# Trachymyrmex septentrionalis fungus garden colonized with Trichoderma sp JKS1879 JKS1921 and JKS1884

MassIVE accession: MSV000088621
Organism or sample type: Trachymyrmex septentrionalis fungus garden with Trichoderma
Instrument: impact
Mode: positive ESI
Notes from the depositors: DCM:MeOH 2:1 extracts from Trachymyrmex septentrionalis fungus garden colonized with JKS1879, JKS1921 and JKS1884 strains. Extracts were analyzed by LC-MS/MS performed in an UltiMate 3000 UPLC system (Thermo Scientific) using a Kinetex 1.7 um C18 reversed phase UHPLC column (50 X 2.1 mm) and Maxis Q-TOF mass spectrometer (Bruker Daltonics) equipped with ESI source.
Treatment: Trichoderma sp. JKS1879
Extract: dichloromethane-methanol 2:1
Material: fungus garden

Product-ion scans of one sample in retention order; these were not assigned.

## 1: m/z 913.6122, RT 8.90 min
{"peaks": {"127.1153": 127, "169.1238": 121, "187.1351": 113, "212.1655": 155, "268.2248": 53, "269.1839": 170, "270.2185": 169, "286.2372": 115, "340.2592": 111, "355.1959": 98, "368.2533": 566, "369.2572": 126, "440.2494": 96, "453.3063": 1000, "454.3088": 244, "455.3136": 67, "456.3418": 70, "467.3192": 69, "469.2765": 121, "567.3503": 131, "568.3777": 222, "569.3824": 102, "666.4182": 191, "667.4163": 64, "751.4738": 333, "752.4766": 150, "753.4790": 53, "754.5053": 72}}

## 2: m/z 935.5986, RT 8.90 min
{"peaks": {"187.1345": 66, "212.1650": 62, "269.1850": 80, "270.2151": 89, "286.2370": 57, "340.2586": 70, "368.2545": 321, "369.2552": 77, "382.2695": 53, "453.3053": 656, "454.3088": 182, "455.2561": 62, "456.3429": 48, "467.3185": 82, "510.3239": 94, "567.3508": 147, "568.3668": 78, "666.4207": 276, "667.4252": 96, "751.4680": 500, "752.4758": 228, "753.4714": 67, "808.4979": 75, "904.6431": 106, "905.6446": 58, "921.5818": 81, "922.5901": 53, "935.5942": 1000}}

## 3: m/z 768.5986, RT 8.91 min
{"peaks": {"144.1049": 92, "184.0756": 45, "236.1494": 507, "237.1526": 47, "456.3656": 167, "457.3686": 48, "474.3783": 1000, "475.3812": 268, "476.3843": 49, "494.3478": 112, "496.3651": 92, "512.3568": 205, "513.3600": 53, "528.3887": 63, "638.4990": 45, "639.5059": 60, "668.5093": 45, "680.5088": 218, "681.5145": 97, "732.5791": 130, "733.5762": 67, "734.5936": 687, "735.5969": 333, "736.6005": 74, "750.5876": 685, "751.5933": 352, "752.5956": 94, "768.6052": 56}}

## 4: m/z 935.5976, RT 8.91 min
{"peaks": {"151.1144": 150, "169.1211": 155, "212.1650": 137, "268.2296": 114, "269.1830": 172, "283.1985": 124, "340.2582": 131, "368.2542": 642, "382.2680": 215, "383.2670": 131, "453.3031": 1000, "454.3092": 278, "467.3228": 440, "468.3194": 156, "469.2767": 113, "510.3300": 135, "567.3477": 301, "568.3753": 154, "666.4165": 317, "667.4203": 138, "680.4333": 128, "751.4699": 567, "752.4788": 284, "765.4854": 171, "766.4903": 158, "808.4870": 140, "904.6404": 128, "935.5989": 674}}

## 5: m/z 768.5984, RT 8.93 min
{"peaks": {"144.1043": 68, "236.1499": 466, "237.1538": 58, "456.3667": 183, "457.3714": 55, "474.3770": 1000, "475.3808": 297, "476.3842": 52, "494.3470": 103, "496.3605": 90, "512.3564": 206, "513.3599": 58, "528.3875": 78, "584.4516": 37, "638.4978": 43, "639.5048": 80, "668.5096": 43, "680.5090": 237, "681.5118": 95, "732.5765": 113, "733.5793": 61, "734.5931": 717, "735.5956": 344, "736.6000": 86, "750.5873": 786, "751.5917": 412, "752.5953": 102, "768.5984": 73}}

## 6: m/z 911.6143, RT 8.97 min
{"peaks": {"127.1154": 111, "151.1140": 119, "169.1250": 195, "187.1335": 170, "226.1796": 167, "268.2261": 105, "269.1887": 167, "270.2184": 370, "283.1997": 193, "286.2381": 202, "299.1703": 162, "368.2537": 313, "382.2707": 530, "383.2737": 115, "438.3313": 101, "453.3066": 484, "454.3071": 169, "467.3210": 1000, "468.3234": 283, "469.2719": 161, "524.3439": 121, "568.3783": 235, "581.3643": 245, "680.4333": 316, "681.4370": 109, "751.4733": 215, "765.4858": 465, "766.4928": 213}}

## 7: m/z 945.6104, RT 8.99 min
{"peaks": {"151.1148": 45, "169.1257": 66, "187.1347": 57, "212.1668": 83, "269.1856": 150, "299.1687": 69, "340.2597": 142, "355.1984": 161, "368.2543": 723, "369.2576": 112, "440.2498": 129, "453.3056": 1000, "454.3086": 247, "455.3125": 49, "467.3200": 45, "484.3077": 50, "510.3295": 92, "521.8325": 45, "567.3500": 250, "568.3535": 64, "653.3631": 50, "666.4182": 279, "667.4208": 72, "697.4153": 58, "738.4103": 46, "751.4719": 500, "752.4734": 278, "753.4766": 61}}

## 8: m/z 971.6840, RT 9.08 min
{"peaks": {"199.1093": 217, "212.1666": 177, "269.1869": 233, "270.1450": 656, "271.1466": 176, "282.1793": 227, "299.1697": 198, "355.1978": 1000, "356.1976": 243, "368.2499": 253, "399.2605": 200, "440.2494": 578, "445.2523": 178, "453.3087": 406, "557.3452": 171, "567.3621": 185, "629.3672": 252, "630.3658": 187, "653.3594": 355, "669.3943": 318, "685.4602": 190, "717.4590": 225, "729.5286": 177, "757.4882": 200, "781.4857": 243, "883.5868": 491, "884.5981": 194, "971.6917": 354}}

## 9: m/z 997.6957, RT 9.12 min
{"peaks": {"169.1239": 166, "212.1685": 228, "269.1859": 394, "270.2206": 144, "335.2182": 220, "340.2586": 226, "368.2541": 1000, "369.2572": 216, "453.3059": 934, "454.3082": 265, "567.3452": 257, "568.3776": 170, "597.3772": 188, "666.4160": 194, "667.4253": 136, "669.4008": 201, "739.4801": 143, "751.4717": 271, "757.4911": 159, "803.5137": 155, "821.5220": 477, "822.5291": 217, "891.6047": 221, "892.6060": 134, "909.6083": 488, "910.6104": 280, "911.6258": 136, "997.7033": 187}}

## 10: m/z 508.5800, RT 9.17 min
{"peaks": {"123.1210": 6, "256.3003": 19, "257.3013": 13, "284.3284": 33, "285.3350": 7, "338.3782": 11, "339.3828": 7, "356.3875": 140, "357.3895": 33, "506.5623": 21, "508.5797": 1000}}

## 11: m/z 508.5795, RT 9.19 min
{"peaks": {"256.2984": 29, "257.3056": 6, "284.3330": 23, "338.3772": 16, "356.3870": 169, "357.3943": 28, "506.5654": 19, "508.5804": 1000}}

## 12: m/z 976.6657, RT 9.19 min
{"peaks": {"127.1157": 81, "169.1239": 104, "187.1341": 155, "212.1643": 158, "268.2290": 101, "269.1816": 146, "270.2158": 177, "286.2365": 111, "299.1721": 90, "340.2582": 98, "355.1977": 267, "368.2544": 694, "369.2571": 113, "438.3314": 82, "440.2520": 136, "453.3064": 1000, "454.3105": 436, "456.3385": 110, "510.3344": 104, "567.3491": 146, "568.3742": 242, "569.3633": 89, "622.4749": 109, "666.4178": 253, "667.4135": 95, "751.4755": 315, "752.4717": 236, "808.4948": 119}}

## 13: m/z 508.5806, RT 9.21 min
{"peaks": {"256.3013": 26, "284.3318": 16, "285.3270": 7, "338.3795": 12, "356.3887": 131, "357.3929": 25, "506.5626": 18, "508.5802": 1000}}

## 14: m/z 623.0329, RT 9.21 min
{"peaks": {"289.9406": 62, "290.9281": 46, "331.9530": 83, "351.9590": 67, "391.9762": 39, "393.9688": 186, "395.9716": 41, "413.9777": 122, "415.9727": 119, "455.9846": 156, "457.9847": 68, "475.9917": 247, "477.9871": 333, "540.0049": 1000, "541.0062": 114, "558.0160": 337, "559.0170": 42, "620.7045": 472, "623.0314": 918}}

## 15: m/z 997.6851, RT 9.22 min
{"peaks": {"151.1155": 106, "169.1249": 230, "187.1341": 175, "212.1674": 71, "268.2295": 85, "269.1858": 126, "270.2213": 130, "286.2352": 104, "340.2599": 119, "368.2547": 606, "369.2571": 160, "438.3298": 62, "453.3050": 1000, "454.3091": 273, "455.3131": 69, "510.3286": 129, "567.3499": 216, "568.3572": 108, "629.3696": 81, "666.4166": 396, "667.4218": 146, "751.4736": 555, "752.4764": 292, "753.4803": 90, "808.4948": 85, "869.5845": 87, "870.5889": 84, "921.5864": 72}}

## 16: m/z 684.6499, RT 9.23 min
{"peaks": {"252.2676": 139, "253.2718": 39, "264.2688": 397, "265.2538": 195, "266.2554": 65, "270.2776": 62, "282.2787": 1000, "283.2831": 153, "284.2849": 22, "300.2888": 425, "301.2951": 85, "318.3011": 89, "319.3030": 25, "384.3818": 88, "385.3815": 25, "630.6100": 22, "648.6256": 103, "649.6284": 60, "650.6332": 23, "666.6407": 428, "667.6423": 143, "668.6430": 39, "684.6431": 40}}

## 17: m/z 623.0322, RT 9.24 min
{"peaks": {"125.9946": 48, "245.9358": 46, "287.9490": 63, "289.9420": 75, "290.9312": 37, "291.9384": 42, "292.9216": 40, "331.9526": 110, "333.9483": 53, "351.9585": 99, "353.9568": 44, "354.9402": 39, "393.9685": 195, "413.9759": 135, "415.9715": 93, "455.9885": 155, "457.9797": 59, "475.9929": 247, "477.9884": 383, "478.9885": 42, "540.0057": 943, "541.0089": 111, "558.0170": 311, "620.7053": 568, "623.0318": 1000}}

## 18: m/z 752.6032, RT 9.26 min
{"peaks": {"236.1511": 127, "456.3702": 69, "474.3769": 429, "475.3816": 117, "476.3810": 20, "478.3557": 32, "496.3626": 199, "497.3669": 40, "734.5916": 1000, "735.5982": 446, "736.6003": 153, "737.6009": 30, "750.5931": 79, "752.5967": 32}}

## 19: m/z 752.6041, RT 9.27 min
{"peaks": {"144.1051": 22, "236.1497": 119, "456.3679": 57, "457.3735": 27, "474.3766": 429, "475.3802": 143, "476.3879": 34, "478.3502": 59, "496.3637": 185, "497.3647": 52, "734.5936": 1000, "735.5956": 439, "736.5994": 151, "750.5858": 54, "752.6005": 30}}

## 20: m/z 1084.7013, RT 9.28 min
{"peaks": {"270.1500": 83, "282.1791": 111, "355.1945": 352, "395.2642": 178, "399.2545": 117, "440.2491": 479, "441.2499": 152, "453.3041": 105, "484.3105": 125, "523.3383": 157, "524.3297": 96, "567.3483": 75, "568.3124": 240, "637.4567": 161, "653.3614": 501, "654.3696": 176, "680.4254": 89, "738.4146": 960, "739.4186": 359, "751.4728": 150, "851.5020": 486, "852.4991": 142, "1030.7335": 420, "1031.7223": 1000, "1032.7251": 549, "1033.6107": 253, "1033.7139": 222, "1034.7244": 125}}

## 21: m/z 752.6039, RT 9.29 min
{"peaks": {"144.1052": 38, "236.1497": 194, "456.3676": 60, "457.3705": 23, "474.3774": 500, "475.3808": 122, "476.3841": 25, "478.3528": 55, "496.3638": 148, "497.3694": 62, "734.5942": 1000, "735.5971": 454, "736.6024": 105, "737.6013": 21, "750.5945": 50, "752.6150": 25}}

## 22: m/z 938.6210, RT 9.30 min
{"peaks": {"109.1059": 80, "127.1161": 67, "151.1166": 81, "169.1236": 67, "184.1726": 62, "187.1364": 160, "212.1660": 98, "242.1521": 67, "269.1878": 191, "286.2384": 56, "340.2604": 121, "368.2533": 624, "369.2577": 134, "384.2196": 39, "453.3056": 1000, "454.3119": 250, "455.3177": 39, "510.3289": 103, "521.8362": 112, "522.3383": 51, "540.3183": 60, "567.3487": 155, "568.3759": 79, "666.4196": 286, "667.4293": 128, "751.4735": 312, "752.4785": 124, "776.4910": 66}}

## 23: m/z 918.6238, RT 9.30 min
{"peaks": {"169.1224": 110, "187.1345": 133, "212.1665": 132, "268.2251": 114, "269.1808": 133, "270.2157": 332, "286.2377": 186, "299.1679": 74, "300.1672": 75, "340.2584": 196, "355.2805": 77, "368.2512": 541, "369.2581": 252, "453.3058": 1000, "454.3096": 286, "456.3383": 119, "510.3313": 164, "540.3059": 108, "567.3512": 326, "568.3729": 123, "622.4896": 84, "640.4827": 82, "666.4185": 326, "667.4116": 98, "751.4731": 409, "752.4700": 181, "753.4744": 128, "757.6018": 80}}

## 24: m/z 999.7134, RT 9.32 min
{"peaks": {"127.1174": 129, "151.1150": 142, "169.1266": 112, "212.1642": 235, "242.1516": 135, "268.2255": 176, "269.1858": 531, "270.2167": 515, "283.2052": 170, "286.2361": 175, "299.1721": 112, "340.2576": 252, "355.2668": 116, "368.2530": 1000, "369.2543": 231, "382.2663": 153, "453.3050": 948, "454.3098": 328, "467.3199": 145, "510.3298": 109, "567.3483": 310, "568.3743": 219, "666.4231": 271, "751.4830": 260, "752.4734": 109, "823.5314": 151, "911.6218": 358, "912.6262": 133}}

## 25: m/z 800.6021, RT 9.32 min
{"peaks": {"107.0908": 154, "109.1048": 211, "124.0924": 134, "125.0864": 165, "145.1070": 231, "151.1166": 115, "153.0946": 149, "157.1035": 225, "159.0938": 120, "159.1214": 239, "161.1373": 177, "173.1018": 204, "175.1135": 220, "179.1446": 179, "183.1208": 153, "184.0750": 320, "189.1113": 129, "227.1312": 143, "259.2005": 209, "277.2155": 388, "340.2592": 135, "377.3181": 1000, "378.3237": 303, "492.3785": 119, "505.3460": 308, "506.3280": 126, "613.4872": 151, "800.5975": 211}}

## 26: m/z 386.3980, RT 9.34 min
{"peaks": {"282.3148": 788, "283.3180": 175, "284.3302": 987, "285.3343": 165, "286.3358": 28, "296.3356": 31, "300.3262": 1000, "301.3295": 157, "302.3306": 25, "368.3907": 157, "369.3931": 38, "384.4110": 23, "386.3955": 42}}

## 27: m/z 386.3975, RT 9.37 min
{"peaks": {"282.3148": 877, "283.3169": 138, "284.3304": 930, "285.3357": 135, "300.3256": 1000, "301.3292": 164, "302.3283": 23, "338.3797": 48, "368.3871": 194, "369.3972": 24, "386.4000": 35}}

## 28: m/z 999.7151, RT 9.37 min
{"peaks": {"127.1149": 112, "212.1655": 184, "242.1515": 138, "268.2265": 164, "269.1847": 458, "270.2173": 465, "286.2382": 206, "299.1720": 146, "340.2573": 298, "368.2520": 919, "369.2560": 258, "453.3059": 1000, "454.3106": 318, "454.3494": 172, "469.2763": 165, "567.3491": 315, "568.3652": 149, "629.3686": 150, "666.4168": 349, "667.4152": 139, "669.3947": 207, "739.4711": 115, "751.4702": 227, "752.4738": 123, "757.4834": 142, "781.4805": 114, "911.6172": 193, "999.7125": 289}}

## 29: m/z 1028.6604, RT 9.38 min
{"peaks": {"127.1154": 88, "169.1235": 173, "187.1369": 171, "212.1689": 87, "226.1802": 102, "269.1856": 167, "270.1476": 93, "270.2151": 88, "355.1987": 181, "368.2542": 381, "382.2739": 147, "440.2520": 353, "453.3068": 1000, "454.3049": 342, "467.3249": 245, "510.3211": 181, "540.3153": 151, "567.3578": 139, "568.3784": 177, "653.3666": 96, "666.4150": 327, "738.4280": 105, "751.4723": 596, "752.4734": 296, "765.4844": 153, "766.4877": 118, "808.4906": 93, "1028.6608": 235}}

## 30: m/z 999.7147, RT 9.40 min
{"peaks": {"169.1246": 297, "268.2269": 315, "269.1841": 313, "270.2156": 525, "286.2418": 257, "299.1714": 274, "368.2508": 799, "369.2598": 308, "429.2262": 300, "453.3069": 1000, "454.3076": 349, "467.3193": 306, "557.3350": 270, "567.3318": 275, "589.3466": 473, "629.3663": 585, "630.3643": 294, "653.3553": 320, "685.4614": 274, "699.4548": 272, "723.4498": 342, "741.4537": 836, "742.4465": 361, "783.5035": 719, "853.5737": 343, "871.5872": 591, "911.6294": 625, "999.7180": 433}}

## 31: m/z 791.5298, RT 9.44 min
{"peaks": {"159.0352": 17, "184.0746": 235, "186.0767": 16, "236.1524": 32, "313.2739": 27, "314.2773": 17, "359.2563": 20, "483.2882": 15, "491.3105": 18, "500.4006": 20, "507.2982": 24, "511.2862": 137, "512.2842": 21, "513.2943": 17, "529.2930": 15, "535.2897": 248, "536.2857": 67, "537.2966": 21, "575.3773": 31, "615.4976": 64, "616.4946": 25, "662.4803": 26, "760.6031": 23, "761.6068": 19, "776.6013": 26, "777.5883": 15, "789.5995": 18, "791.5313": 1000}}

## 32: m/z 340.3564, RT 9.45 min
{"peaks": {"95.0905": 20, "97.1096": 6, "98.1016": 20, "140.1469": 12, "186.1913": 5, "197.2093": 5, "280.3139": 11, "294.3178": 9, "308.3229": 7, "309.3415": 6, "322.3457": 108, "323.3483": 34, "340.3559": 1000}}

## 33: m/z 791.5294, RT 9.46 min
{"peaks": {"95.0918": 44, "115.1306": 35, "175.1266": 47, "184.0753": 622, "185.0838": 50, "199.0227": 45, "227.1263": 42, "263.2037": 46, "368.1697": 47, "419.2347": 44, "478.3519": 35, "507.3637": 39, "511.2922": 84, "512.2939": 69, "535.2852": 267, "536.2917": 60, "575.3894": 183, "576.3986": 42, "615.4915": 43, "662.4635": 89, "663.4580": 70, "666.4969": 36, "703.4953": 43, "760.6138": 41, "776.5786": 43, "787.6183": 41, "788.6228": 47, "791.5300": 1000}}

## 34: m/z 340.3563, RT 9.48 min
{"peaks": {"95.0916": 15, "97.1070": 13, "98.1050": 15, "109.1105": 6, "111.1192": 8, "126.1351": 5, "182.1926": 6, "224.2361": 5, "238.2552": 10, "240.2720": 12, "280.2999": 10, "308.3325": 10, "322.3455": 141, "323.3499": 45, "324.3535": 7, "340.3558": 1000}}

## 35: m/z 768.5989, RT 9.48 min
{"peaks": {"144.1043": 74, "236.1502": 496, "237.1543": 41, "260.1511": 44, "402.2493": 93, "456.3664": 142, "457.3674": 55, "474.3776": 1000, "475.3821": 319, "476.3839": 75, "494.3440": 97, "496.3602": 105, "512.3574": 216, "513.3624": 82, "528.3886": 57, "628.4777": 57, "640.4774": 697, "641.4830": 246, "642.4851": 65, "680.5105": 58, "732.5797": 71, "734.5922": 635, "735.5968": 277, "736.5958": 84, "750.5878": 751, "751.5894": 364, "752.5899": 112, "768.5983": 135}}

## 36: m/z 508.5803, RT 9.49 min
{"peaks": {"256.2981": 24, "284.3304": 31, "285.3410": 6, "286.3083": 5, "338.3789": 30, "356.3871": 249, "357.3898": 48, "506.5603": 17, "508.5804": 1000}}

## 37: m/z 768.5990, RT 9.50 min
{"peaks": {"144.1057": 69, "162.1143": 53, "236.1497": 537, "237.1521": 45, "260.1491": 57, "402.2465": 107, "456.3658": 144, "457.3685": 63, "474.3764": 1000, "475.3811": 322, "476.3839": 84, "494.3455": 88, "496.3623": 108, "512.3554": 248, "513.3578": 70, "628.4785": 58, "640.4781": 684, "641.4799": 294, "642.4817": 64, "680.5156": 48, "732.5795": 67, "734.5928": 530, "735.5969": 242, "736.6022": 77, "750.5867": 640, "751.5896": 335, "752.5955": 129, "768.6027": 120}}

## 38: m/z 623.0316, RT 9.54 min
{"peaks": {"269.9383": 45, "289.9437": 78, "291.9402": 39, "329.9595": 35, "331.9539": 112, "333.9514": 44, "349.9636": 46, "351.9643": 46, "353.9624": 41, "373.9645": 62, "393.9696": 178, "395.9653": 73, "413.9785": 130, "415.9706": 159, "416.9738": 46, "455.9872": 214, "457.9864": 61, "475.9932": 146, "477.9880": 436, "478.9880": 46, "540.0052": 923, "541.0093": 179, "542.0164": 40, "558.0155": 281, "559.0292": 68, "620.7066": 1000, "623.0324": 996}}

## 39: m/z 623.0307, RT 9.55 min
{"peaks": {"269.9413": 49, "287.9452": 39, "291.9359": 67, "300.3244": 49, "329.9600": 47, "331.9522": 117, "333.9543": 38, "349.9698": 60, "351.9641": 71, "353.9524": 36, "373.9616": 58, "393.9695": 234, "395.9623": 50, "413.9757": 168, "415.9767": 188, "455.9864": 180, "457.9790": 76, "475.9909": 209, "477.9885": 365, "478.9947": 61, "495.2654": 54, "540.0043": 1000, "541.0089": 131, "558.0145": 255, "559.0240": 39, "620.6341": 61, "620.7072": 960, "623.0327": 907}}

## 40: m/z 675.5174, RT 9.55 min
{"peaks": {"165.0903": 61, "165.1404": 50, "175.1230": 51, "177.0907": 1000, "178.0933": 147, "189.1076": 51, "193.1242": 206, "198.0500": 70, "209.1143": 63, "223.1265": 81, "249.1442": 64, "265.1788": 292, "317.2014": 80, "323.1814": 51, "337.2350": 359, "338.2386": 115, "351.2458": 56, "383.2440": 141, "391.2378": 59, "409.2857": 73, "435.3068": 96, "505.3568": 112, "506.3652": 57, "546.4182": 133, "547.3860": 62, "587.4342": 256, "588.4361": 63, "673.4937": 124}}

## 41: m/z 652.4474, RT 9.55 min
{"peaks": {"109.0994": 42, "118.0903": 39, "145.1038": 42, "282.3052": 38, "310.3283": 40, "327.0719": 39, "328.3407": 45, "339.2939": 51, "383.1340": 91, "384.1379": 62, "439.2026": 459, "440.2086": 115, "468.3628": 39, "495.2651": 1000, "496.2178": 78, "496.2667": 367, "497.2698": 51, "551.3271": 612, "552.3337": 299, "593.6738": 40, "607.3869": 256, "608.3937": 130, "609.3996": 65, "648.7516": 64, "649.7354": 227, "649.7962": 45, "650.6751": 82, "650.7328": 73}}

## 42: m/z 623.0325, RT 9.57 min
{"peaks": {"269.9353": 36, "287.9547": 52, "289.9450": 86, "290.9416": 31, "291.9328": 55, "300.3306": 36, "329.9554": 31, "331.9544": 91, "333.9458": 48, "351.9615": 95, "352.9499": 43, "354.9430": 35, "393.9689": 163, "413.9731": 133, "415.9755": 130, "455.9852": 161, "457.9834": 80, "475.9929": 201, "477.9885": 292, "478.9881": 32, "494.0065": 41, "540.0049": 862, "541.0094": 109, "558.0181": 279, "559.0134": 38, "620.6287": 42, "620.7068": 895, "623.0323": 1000}}

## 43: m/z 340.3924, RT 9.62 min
{"peaks": {"97.1048": 23, "98.1015": 27, "322.3386": 24, "340.3941": 1000}}

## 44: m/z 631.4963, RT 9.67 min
{"peaks": {"282.1614": 27, "362.1869": 46, "363.1884": 20, "418.2512": 223, "419.2490": 49, "474.3123": 1000, "475.3166": 230, "476.3227": 38, "530.3765": 737, "531.3797": 216, "532.3803": 37, "586.4382": 402, "587.4421": 153, "588.4475": 33}}

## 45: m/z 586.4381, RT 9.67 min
{"peaks": {"147.1154": 26, "282.1582": 38, "306.1214": 41, "342.2142": 21, "362.1851": 197, "363.1910": 23, "418.2482": 466, "419.2523": 178, "420.2597": 39, "474.3121": 1000, "475.3173": 219, "476.3149": 51, "530.3768": 272, "531.3732": 116, "558.0140": 24, "586.4379": 96}}

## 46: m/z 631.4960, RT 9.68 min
{"peaks": {"147.1208": 34, "362.1900": 33, "418.2481": 218, "419.2517": 84, "420.2650": 27, "474.3130": 1000, "475.3158": 375, "476.3174": 36, "530.3746": 695, "531.3792": 234, "532.3834": 68, "586.4377": 288, "587.4404": 111, "588.4434": 27}}

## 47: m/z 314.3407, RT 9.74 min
{"peaks": {"160.1722": 48, "170.1853": 44, "196.1358": 43, "198.2243": 103, "212.2424": 72, "213.2214": 54, "226.2508": 106, "227.2559": 64, "244.2656": 159, "254.2842": 77, "268.2986": 77, "269.3094": 48, "282.2433": 45, "282.3146": 1000, "283.3204": 196, "312.3557": 44, "314.3426": 199}}

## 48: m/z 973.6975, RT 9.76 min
{"peaks": {"313.2717": 218, "447.3438": 166, "501.3525": 187, "533.3815": 325, "541.3876": 243, "627.4587": 174, "643.4456": 190, "659.4888": 196, "661.4638": 362, "671.4748": 234, "673.4546": 182, "675.4688": 178, "684.4915": 257, "699.5020": 169, "700.4816": 221, "701.4898": 220, "715.5026": 188, "725.4951": 438, "755.5754": 185, "795.5735": 333, "796.5674": 171, "813.5822": 316, "814.5863": 246, "827.5983": 316, "885.6046": 1000, "886.6161": 509, "887.6143": 232, "973.6961": 717}}

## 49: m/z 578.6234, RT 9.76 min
{"peaks": {"95.0900": 18, "118.1289": 19, "198.1267": 22, "239.2345": 17, "267.2702": 26, "268.3023": 52, "282.2772": 20, "283.3144": 20, "285.3073": 18, "292.3113": 18, "295.3003": 37, "296.3021": 38, "296.3299": 63, "299.3510": 34, "300.3274": 114, "310.3519": 22, "312.3676": 22, "324.3130": 20, "324.3574": 74, "326.3750": 58, "327.3756": 30, "339.2404": 21, "354.3850": 21, "382.4152": 23, "576.5954": 25, "576.6385": 96, "578.6285": 1000}}

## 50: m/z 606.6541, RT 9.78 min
{"peaks": {"135.1208": 47, "181.1174": 34, "198.1580": 30, "209.1180": 34, "210.1260": 24, "237.1054": 30, "265.1823": 41, "267.2696": 117, "270.3190": 44, "284.3375": 35, "296.3297": 100, "297.3313": 37, "300.3308": 50, "317.2131": 25, "318.3133": 32, "323.3323": 93, "324.3322": 43, "326.3888": 44, "340.3851": 44, "352.3940": 254, "355.3841": 27, "356.3904": 39, "370.3491": 25, "545.4417": 49, "585.5380": 25, "591.6710": 25, "604.6461": 81, "606.6525": 1000}}

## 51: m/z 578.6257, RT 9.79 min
{"peaks": {"107.0889": 259, "109.1077": 322, "123.1193": 435, "148.1302": 226, "151.0990": 226, "179.0826": 351, "268.2984": 372, "270.3181": 477, "282.3138": 389, "284.3286": 427, "285.3280": 238, "295.3013": 410, "296.3184": 460, "300.3264": 820, "323.3189": 234, "324.3619": 602, "325.3882": 222, "326.3776": 544, "338.3819": 406, "340.3959": 310, "352.4006": 389, "354.2992": 230, "355.0059": 222, "536.5910": 243, "562.6346": 310, "576.4128": 238, "576.5974": 297, "576.6420": 1000}}
